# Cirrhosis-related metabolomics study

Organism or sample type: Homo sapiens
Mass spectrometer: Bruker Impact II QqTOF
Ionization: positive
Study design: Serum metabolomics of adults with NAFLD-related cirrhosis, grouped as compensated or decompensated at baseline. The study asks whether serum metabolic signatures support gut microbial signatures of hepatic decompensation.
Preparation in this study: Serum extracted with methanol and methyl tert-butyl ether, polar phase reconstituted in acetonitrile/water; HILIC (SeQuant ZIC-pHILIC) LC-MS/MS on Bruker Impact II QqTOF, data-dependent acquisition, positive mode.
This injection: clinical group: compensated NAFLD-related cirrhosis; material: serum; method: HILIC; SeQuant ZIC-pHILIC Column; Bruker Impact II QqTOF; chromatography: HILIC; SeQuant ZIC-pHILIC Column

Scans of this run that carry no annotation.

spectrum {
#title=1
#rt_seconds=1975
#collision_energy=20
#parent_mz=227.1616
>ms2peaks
95.0861;100,109.1005;48
}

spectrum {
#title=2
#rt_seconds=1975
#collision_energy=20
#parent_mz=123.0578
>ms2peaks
122.0975;100
}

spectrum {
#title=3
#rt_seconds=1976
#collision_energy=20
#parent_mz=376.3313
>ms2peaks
341.3057;100
}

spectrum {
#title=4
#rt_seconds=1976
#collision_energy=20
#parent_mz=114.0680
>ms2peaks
70.0653;100,114.0669;75
}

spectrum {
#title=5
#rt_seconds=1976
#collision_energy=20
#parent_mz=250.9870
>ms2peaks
223.9764;100,241.9872;75,196.9665;63,250.9871;43
}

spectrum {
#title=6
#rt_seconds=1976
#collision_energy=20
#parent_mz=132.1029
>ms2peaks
86.0968;100
}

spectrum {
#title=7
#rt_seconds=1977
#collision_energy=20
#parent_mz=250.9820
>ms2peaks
223.9766;100,241.9877;83,196.9664;66
}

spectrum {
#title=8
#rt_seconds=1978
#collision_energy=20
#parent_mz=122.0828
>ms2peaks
122.0970;100
}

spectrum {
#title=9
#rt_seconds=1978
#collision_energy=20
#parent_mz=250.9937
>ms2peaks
223.9769;100,241.9890;69,196.9666;63
}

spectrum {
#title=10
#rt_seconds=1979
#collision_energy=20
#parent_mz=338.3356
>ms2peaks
90.0551;100
}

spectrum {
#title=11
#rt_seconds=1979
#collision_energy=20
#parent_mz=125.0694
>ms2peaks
125.0732;100
}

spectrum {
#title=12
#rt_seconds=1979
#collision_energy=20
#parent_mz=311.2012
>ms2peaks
91.0546;100,149.0234;28
}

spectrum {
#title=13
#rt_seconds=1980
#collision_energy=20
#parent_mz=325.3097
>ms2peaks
311.2930;100
}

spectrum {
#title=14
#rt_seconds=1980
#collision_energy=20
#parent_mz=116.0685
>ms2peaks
72.0812;100,70.0655;30
}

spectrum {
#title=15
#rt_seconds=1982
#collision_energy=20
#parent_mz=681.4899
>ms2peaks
663.4520;100,664.4567;46,607.3922;19,665.4582;15
}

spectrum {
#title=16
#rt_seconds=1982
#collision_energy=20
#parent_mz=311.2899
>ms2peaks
91.0542;100,149.0234;33,95.0863;27
}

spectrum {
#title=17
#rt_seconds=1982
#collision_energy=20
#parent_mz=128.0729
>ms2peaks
93.0572;100
}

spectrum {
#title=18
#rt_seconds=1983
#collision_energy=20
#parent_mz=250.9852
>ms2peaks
223.9767;100,241.9876;70,196.9660;47,250.9882;41
}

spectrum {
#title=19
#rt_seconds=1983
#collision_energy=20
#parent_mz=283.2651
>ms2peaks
73.0289;100
}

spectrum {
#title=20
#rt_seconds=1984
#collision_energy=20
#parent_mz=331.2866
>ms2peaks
91.0542;100,149.0243;48
}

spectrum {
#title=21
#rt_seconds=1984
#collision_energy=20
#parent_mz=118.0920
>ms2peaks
72.0809;100,70.0647;11
}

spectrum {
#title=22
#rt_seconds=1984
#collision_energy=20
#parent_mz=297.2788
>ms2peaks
69.0697;100
}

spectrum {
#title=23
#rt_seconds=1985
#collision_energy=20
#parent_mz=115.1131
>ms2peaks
72.0811;100,70.0651;40
}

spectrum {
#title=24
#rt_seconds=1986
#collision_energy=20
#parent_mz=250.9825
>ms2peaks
241.9878;100,223.9763;89,196.9658;84
}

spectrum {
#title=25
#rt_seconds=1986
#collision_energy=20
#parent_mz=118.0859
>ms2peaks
72.0811;100
}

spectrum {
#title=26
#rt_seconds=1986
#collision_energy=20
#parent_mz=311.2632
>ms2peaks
91.0541;100,149.0244;31,297.2776;30
}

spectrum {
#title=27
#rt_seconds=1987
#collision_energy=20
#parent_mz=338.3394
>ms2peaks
338.3404;100,90.0545;90
}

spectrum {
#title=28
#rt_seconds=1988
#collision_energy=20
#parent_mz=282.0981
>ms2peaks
73.0283;100,282.1011;97
}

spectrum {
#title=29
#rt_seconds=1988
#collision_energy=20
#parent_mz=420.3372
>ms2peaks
171.1373;100
}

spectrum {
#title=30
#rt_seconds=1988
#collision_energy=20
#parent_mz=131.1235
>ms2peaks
86.0967;100,89.0715;19
}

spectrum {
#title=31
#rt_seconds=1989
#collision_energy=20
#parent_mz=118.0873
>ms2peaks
72.0813;100,70.0653;18
}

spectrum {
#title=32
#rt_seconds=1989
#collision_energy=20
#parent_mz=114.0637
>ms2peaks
70.0651;100,114.0671;54
}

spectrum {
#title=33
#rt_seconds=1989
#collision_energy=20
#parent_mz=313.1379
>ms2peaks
91.0542;100,297.2793;51,95.0851;47,149.0237;41,279.2307;34
}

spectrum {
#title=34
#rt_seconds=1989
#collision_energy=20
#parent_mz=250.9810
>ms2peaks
241.9870;100,223.9763;95,196.9661;51
}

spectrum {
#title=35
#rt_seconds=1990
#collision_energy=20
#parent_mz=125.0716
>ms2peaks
125.0722;100,84.0440;87
}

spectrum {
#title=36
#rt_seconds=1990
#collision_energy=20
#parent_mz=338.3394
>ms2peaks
90.0552;100,338.3402;70
}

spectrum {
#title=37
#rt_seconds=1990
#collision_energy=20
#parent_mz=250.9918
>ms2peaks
241.9876;100,223.9772;94,196.9663;66
}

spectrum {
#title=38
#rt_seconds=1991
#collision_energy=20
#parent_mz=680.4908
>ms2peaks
663.4536;100,664.4582;58,607.3929;26,665.4606;13,608.3983;9
}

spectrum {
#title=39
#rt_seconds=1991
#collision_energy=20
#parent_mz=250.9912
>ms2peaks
241.9871;100,223.9772;84,196.9671;46
}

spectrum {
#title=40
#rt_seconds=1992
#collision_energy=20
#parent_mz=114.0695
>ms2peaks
114.0673;100,70.0651;100
}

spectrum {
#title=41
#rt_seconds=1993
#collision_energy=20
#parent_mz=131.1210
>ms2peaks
86.0965;100,131.1191;17,69.0703;15,89.0714;15
}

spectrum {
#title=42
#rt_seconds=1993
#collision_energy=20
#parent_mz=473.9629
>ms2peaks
464.9562;100
}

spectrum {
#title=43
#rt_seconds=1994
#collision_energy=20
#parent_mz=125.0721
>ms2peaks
108.0446;100
}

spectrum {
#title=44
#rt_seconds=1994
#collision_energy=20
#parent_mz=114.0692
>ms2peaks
70.0650;100,114.0675;78
}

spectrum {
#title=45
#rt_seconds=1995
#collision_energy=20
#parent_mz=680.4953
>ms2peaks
663.4569;100,664.4553;59,607.3930;23,665.4615;12
}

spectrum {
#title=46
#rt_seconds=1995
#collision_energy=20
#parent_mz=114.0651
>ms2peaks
114.0664;100,70.0652;99
}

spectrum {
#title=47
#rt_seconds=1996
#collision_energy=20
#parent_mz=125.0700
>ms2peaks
125.0712;100,84.0448;67
}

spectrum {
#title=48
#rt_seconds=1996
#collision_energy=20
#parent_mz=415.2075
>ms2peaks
119.0864;100
}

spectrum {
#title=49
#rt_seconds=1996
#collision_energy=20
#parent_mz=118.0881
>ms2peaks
72.0811;100,70.0650;15
}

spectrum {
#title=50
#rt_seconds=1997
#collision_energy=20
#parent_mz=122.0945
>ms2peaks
122.0970;100
}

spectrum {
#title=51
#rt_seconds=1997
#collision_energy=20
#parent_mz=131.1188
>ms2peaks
86.0965;100
}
